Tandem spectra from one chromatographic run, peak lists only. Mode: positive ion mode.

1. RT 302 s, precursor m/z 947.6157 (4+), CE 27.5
Mz 273.3367 Int 9; Mz 275.6233 Int 9; Mz 305.6583 Int 11; Mz 307.2638 Int 15; Mz 309.2802 Int 100; Mz 310.2842 Int 16; Mz 508.2930 Int 15; Mz 710.1080 Int 13; Mz 787.7343 Int 15; Mz 1471.9796 Int 14

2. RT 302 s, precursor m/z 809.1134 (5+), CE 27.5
Mz 309.2794 Int 100; Mz 508.2775 Int 28; Mz 1557.7965 Int 30; Mz 2544.8521 Int 33; Mz 3643.4939 Int 29; Mz 4005.0203 Int 32

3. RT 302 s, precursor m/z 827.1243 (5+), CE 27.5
Mz 283.2636 Int 15; Mz 309.2795 Int 100; Mz 310.2807 Int 13; Mz 326.6867 Int 10; Mz 329.8782 Int 10; Mz 1595.6852 Int 13

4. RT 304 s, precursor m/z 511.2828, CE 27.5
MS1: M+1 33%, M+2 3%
Mz 64.9515 Int 5; Mz 91.9527 Int 14; Mz 94.0006 Int 7; Mz 104.1076 Int 7; Mz 142.9390 Int 100; Mz 305.7404 Int 6; Mz 345.1147 Int 6; Mz 436.6589 Int 7

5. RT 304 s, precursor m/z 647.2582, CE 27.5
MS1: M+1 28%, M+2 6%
Mz 91.9500 Int 6; Mz 142.9389 Int 26; Mz 164.9210 Int 100; Mz 232.9088 Int 47

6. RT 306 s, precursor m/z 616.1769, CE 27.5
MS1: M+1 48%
Mz 61.8954 Int 17; Mz 91.9524 Int 100; Mz 248.2200 Int 18; Mz 255.2437 Int 20; Mz 331.2722 Int 19; Mz 387.6546 Int 19; Mz 406.2355 Int 23; Mz 406.7927 Int 24; Mz 508.1084 Int 35; Mz 508.1820 Int 27; Mz 511.1013 Int 22; Mz 534.0800 Int 26; Mz 557.1604 Int 24; Mz 573.1958 Int 23; Mz 616.1733 Int 92

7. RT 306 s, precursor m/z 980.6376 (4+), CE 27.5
Mz 309.2795 Int 100; Mz 310.2825 Int 18; Mz 342.9917 Int 7; Mz 496.2328 Int 9; Mz 508.1748 Int 18; Mz 551.9113 Int 9; Mz 556.5483 Int 8; Mz 573.4294 Int 10; Mz 970.2512 Int 11; Mz 1222.8370 Int 11; Mz 1750.3359 Int 10; Mz 2257.8447 Int 10; Mz 2929.4734 Int 11; Mz 3103.8076 Int 12; Mz 3893.2222 Int 12

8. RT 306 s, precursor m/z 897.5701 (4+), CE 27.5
Mz 283.2632 Int 20; Mz 293.7268 Int 10; Mz 309.2802 Int 100; Mz 310.2826 Int 21; Mz 319.1310 Int 11; Mz 503.9301 Int 11; Mz 536.5876 Int 13; Mz 551.3087 Int 12; Mz 1279.8345 Int 14; Mz 1591.2657 Int 15; Mz 2761.9099 Int 17

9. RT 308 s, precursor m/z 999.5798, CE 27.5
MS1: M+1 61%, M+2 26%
Mz 89.0600 Int 25; Mz 91.9487 Int 12; Mz 91.9535 Int 20; Mz 133.0863 Int 21; Mz 142.9387 Int 14; Mz 164.9213 Int 57; Mz 220.1838 Int 10; Mz 262.8882 Int 100; Mz 294.9681 Int 10; Mz 309.2791 Int 14; Mz 652.5960 Int 15

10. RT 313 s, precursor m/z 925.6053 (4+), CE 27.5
Mz 283.1778 Int 8; Mz 307.2626 Int 10; Mz 309.2793 Int 100; Mz 310.2832 Int 20; Mz 330.4799 Int 8; Mz 425.0786 Int 8; Mz 615.8071 Int 9; Mz 646.2386 Int 10; Mz 660.0571 Int 9; Mz 735.1358 Int 9; Mz 775.2493 Int 9; Mz 776.8251 Int 11; Mz 896.1744 Int 11; Mz 1456.0874 Int 11; Mz 2428.2759 Int 15; Mz 2696.8386 Int 12; Mz 3074.9932 Int 12

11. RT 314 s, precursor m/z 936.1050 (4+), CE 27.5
Mz 296.4724 Int 7; Mz 309.2793 Int 86; Mz 310.2833 Int 17; Mz 338.0432 Int 7; Mz 344.8103 Int 6; Mz 369.4600 Int 6; Mz 415.1761 Int 88; Mz 416.1799 Int 51; Mz 471.2392 Int 76; Mz 472.2427 Int 71; Mz 508.2195 Int 8; Mz 508.3185 Int 8; Mz 527.3021 Int 92; Mz 528.3060 Int 100; Mz 563.2303 Int 33; Mz 564.2334 Int 46; Mz 581.2404 Int 40; Mz 582.2458 Int 56; Mz 583.3694 Int 13; Mz 584.3676 Int 13; Mz 619.2916 Int 24; Mz 620.2956 Int 43; Mz 637.3020 Int 21; Mz 638.3065 Int 46; Mz 639.4283 Int 10; Mz 640.4336 Int 11; Mz 675.3586 Int 14; Mz 676.3561 Int 43; Mz 693.3693 Int 10; Mz 694.3703 Int 23; Mz 731.4193 Int 18; Mz 732.4217 Int 59; Mz 788.4802 Int 12; Mz 2178.7708 Int 11; Mz 3425.7500 Int 12

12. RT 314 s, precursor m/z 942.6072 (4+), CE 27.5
Mz 309.2792 Int 28; Mz 310.2835 Int 6; Mz 326.8233 Int 5; Mz 353.9890 Int 6; Mz 497.9763 Int 5; Mz 508.3415 Int 8; Mz 736.8887 Int 8; Mz 904.9529 Int 7; Mz 942.6067 Int 100; Mz 3356.6899 Int 10

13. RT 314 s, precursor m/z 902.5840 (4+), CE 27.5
Mz 309.2788 Int 100; Mz 344.3795 Int 11; Mz 455.8436 Int 11; Mz 471.2902 Int 12; Mz 498.6090 Int 13; Mz 508.3909 Int 14; Mz 581.5302 Int 13; Mz 882.4133 Int 17; Mz 2049.6130 Int 21; Mz 3162.1570 Int 16

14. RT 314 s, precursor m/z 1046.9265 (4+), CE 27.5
Mz 309.2800 Int 100; Mz 310.2847 Int 10; Mz 510.8506 Int 10; Mz 583.9623 Int 11; Mz 1281.3058 Int 12; Mz 1367.9490 Int 12; Mz 2904.9631 Int 15; Mz 3534.2148 Int 16

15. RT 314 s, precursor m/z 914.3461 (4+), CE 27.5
Mz 255.3830 Int 7; Mz 283.2661 Int 8; Mz 307.2640 Int 15; Mz 309.2790 Int 100; Mz 310.2835 Int 20; Mz 508.3266 Int 13; Mz 512.6415 Int 12; Mz 604.6992 Int 10; Mz 893.8302 Int 12; Mz 999.6083 Int 13; Mz 1041.7036 Int 11

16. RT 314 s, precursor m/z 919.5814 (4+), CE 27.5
Mz 283.2642 Int 11; Mz 309.2787 Int 100; Mz 309.3038 Int 8; Mz 310.2826 Int 20; Mz 508.3325 Int 14; Mz 644.0884 Int 12; Mz 770.9772 Int 12; Mz 1692.2985 Int 14

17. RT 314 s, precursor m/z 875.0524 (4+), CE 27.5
Mz 255.2123 Int 13; Mz 283.2630 Int 12; Mz 309.2787 Int 100; Mz 310.2830 Int 21; Mz 346.0047 Int 11; Mz 436.2986 Int 12; Mz 618.9236 Int 14; Mz 630.7118 Int 15; Mz 988.2383 Int 15; Mz 1348.0321 Int 18

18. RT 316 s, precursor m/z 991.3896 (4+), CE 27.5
Mz 309.2795 Int 100; Mz 310.2832 Int 20; Mz 327.2027 Int 9; Mz 371.2302 Int 7; Mz 792.9647 Int 7; Mz 1439.4495 Int 9; Mz 1505.8527 Int 9; Mz 1760.1462 Int 10; Mz 2672.6902 Int 10; Mz 3644.2932 Int 9

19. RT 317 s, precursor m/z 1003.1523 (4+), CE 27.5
Mz 297.3676 Int 6; Mz 309.2794 Int 100; Mz 310.2841 Int 20; Mz 560.1786 Int 6; Mz 780.0873 Int 9; Mz 1270.5416 Int 8; Mz 1585.6042 Int 9; Mz 3038.7439 Int 8

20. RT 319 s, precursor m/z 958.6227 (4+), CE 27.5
Mz 272.3933 Int 5; Mz 307.2635 Int 13; Mz 309.2797 Int 100; Mz 310.2837 Int 16; Mz 327.2029 Int 5; Mz 328.1327 Int 5; Mz 328.7709 Int 5; Mz 388.4524 Int 6; Mz 415.2550 Int 6; Mz 459.8779 Int 6; Mz 482.5641 Int 7; Mz 489.3934 Int 6; Mz 508.2911 Int 12; Mz 535.8501 Int 6; Mz 643.4037 Int 6; Mz 1837.1366 Int 7; Mz 1894.6147 Int 8

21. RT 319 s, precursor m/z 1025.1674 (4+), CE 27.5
Mz 309.2794 Int 100; Mz 310.2839 Int 17; Mz 327.2027 Int 9; Mz 339.3274 Int 6; Mz 396.9165 Int 6; Mz 415.2599 Int 6; Mz 670.1120 Int 7; Mz 687.7944 Int 8; Mz 1119.9338 Int 9; Mz 1758.8330 Int 9; Mz 1884.3239 Int 9; Mz 3070.7610 Int 10

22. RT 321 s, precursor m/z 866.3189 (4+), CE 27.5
Mz 246.8578 Int 7; Mz 263.0339 Int 6; Mz 271.8229 Int 7; Mz 304.6839 Int 8; Mz 309.2791 Int 100; Mz 310.2822 Int 17; Mz 445.0737 Int 8; Mz 508.1438 Int 10; Mz 663.1552 Int 10; Mz 758.9783 Int 9; Mz 2108.5498 Int 12

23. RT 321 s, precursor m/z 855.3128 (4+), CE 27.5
Mz 307.2654 Int 15; Mz 309.2796 Int 100; Mz 310.2833 Int 20; Mz 361.2202 Int 6; Mz 375.2037 Int 8; Mz 504.5845 Int 9; Mz 517.6984 Int 7; Mz 639.1417 Int 7; Mz 1021.2099 Int 8; Mz 1207.8079 Int 10; Mz 1312.5017 Int 9; Mz 2496.1038 Int 10

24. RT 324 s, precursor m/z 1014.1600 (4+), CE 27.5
Mz 307.5194 Int 5; Mz 309.2802 Int 100; Mz 310.2834 Int 21; Mz 415.5900 Int 5; Mz 491.1277 Int 7; Mz 508.2083 Int 6; Mz 605.1920 Int 5; Mz 637.9302 Int 6; Mz 641.8159 Int 6; Mz 720.0521 Int 7; Mz 902.6363 Int 7; Mz 1259.3239 Int 7; Mz 2099.5713 Int 7

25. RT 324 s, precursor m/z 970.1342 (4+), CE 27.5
Mz 269.4480 Int 5; Mz 283.1772 Int 7; Mz 309.2794 Int 100; Mz 310.2836 Int 22; Mz 327.2021 Int 8; Mz 447.6849 Int 5; Mz 463.2550 Int 6; Mz 508.3058 Int 6; Mz 514.4146 Int 5; Mz 565.6391 Int 5; Mz 955.9879 Int 7; Mz 1126.3195 Int 6; Mz 1592.8362 Int 7; Mz 1612.7222 Int 7; Mz 2268.1558 Int 7; Mz 3149.4490 Int 8

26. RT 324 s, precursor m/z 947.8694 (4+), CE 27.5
Mz 283.1755 Int 6; Mz 291.4436 Int 7; Mz 309.2795 Int 100; Mz 310.2832 Int 20; Mz 327.2013 Int 8; Mz 371.2269 Int 8; Mz 375.4241 Int 6; Mz 416.1148 Int 5; Mz 448.2610 Int 6; Mz 459.2787 Int 6; Mz 462.2907 Int 5; Mz 508.3309 Int 10; Mz 517.8390 Int 7; Mz 539.8009 Int 6; Mz 699.9668 Int 7; Mz 1065.6426 Int 7; Mz 1114.4772 Int 8; Mz 1256.5249 Int 8; Mz 2593.2625 Int 10; Mz 2691.9746 Int 8

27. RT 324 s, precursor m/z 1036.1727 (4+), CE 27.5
Mz 309.2795 Int 100; Mz 310.2827 Int 26; Mz 398.3456 Int 10; Mz 455.4299 Int 12; Mz 508.0581 Int 9; Mz 813.4742 Int 10; Mz 1160.5352 Int 11; Mz 2336.1704 Int 12; Mz 2507.5774 Int 14

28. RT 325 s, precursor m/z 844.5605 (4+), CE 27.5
Mz 309.2803 Int 100; Mz 310.2834 Int 17; Mz 321.1791 Int 7; Mz 458.2823 Int 7; Mz 552.3059 Int 7; Mz 661.4822 Int 13; Mz 670.6487 Int 8; Mz 930.9020 Int 10; Mz 1095.7653 Int 9; Mz 1784.5171 Int 9; Mz 3096.9160 Int 11

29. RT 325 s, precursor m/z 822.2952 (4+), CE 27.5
Mz 283.2650 Int 10; Mz 307.2648 Int 9; Mz 309.2799 Int 100; Mz 310.2835 Int 12; Mz 763.4999 Int 11; Mz 894.5713 Int 11; Mz 1050.1519 Int 12; Mz 1372.3461 Int 11; Mz 1848.3817 Int 12

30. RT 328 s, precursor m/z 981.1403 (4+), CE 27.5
Mz 309.2795 Int 100; Mz 310.2834 Int 23; Mz 603.9224 Int 5; Mz 1534.0878 Int 6; Mz 1802.5234 Int 6; Mz 3367.9900 Int 8

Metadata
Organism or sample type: Mus musculus
Mass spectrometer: Thermo Q Exactive Orbitrap
Run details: treatment: vehicle; material: blood plasma; medium: high-fat diet; diet: HFD
Title: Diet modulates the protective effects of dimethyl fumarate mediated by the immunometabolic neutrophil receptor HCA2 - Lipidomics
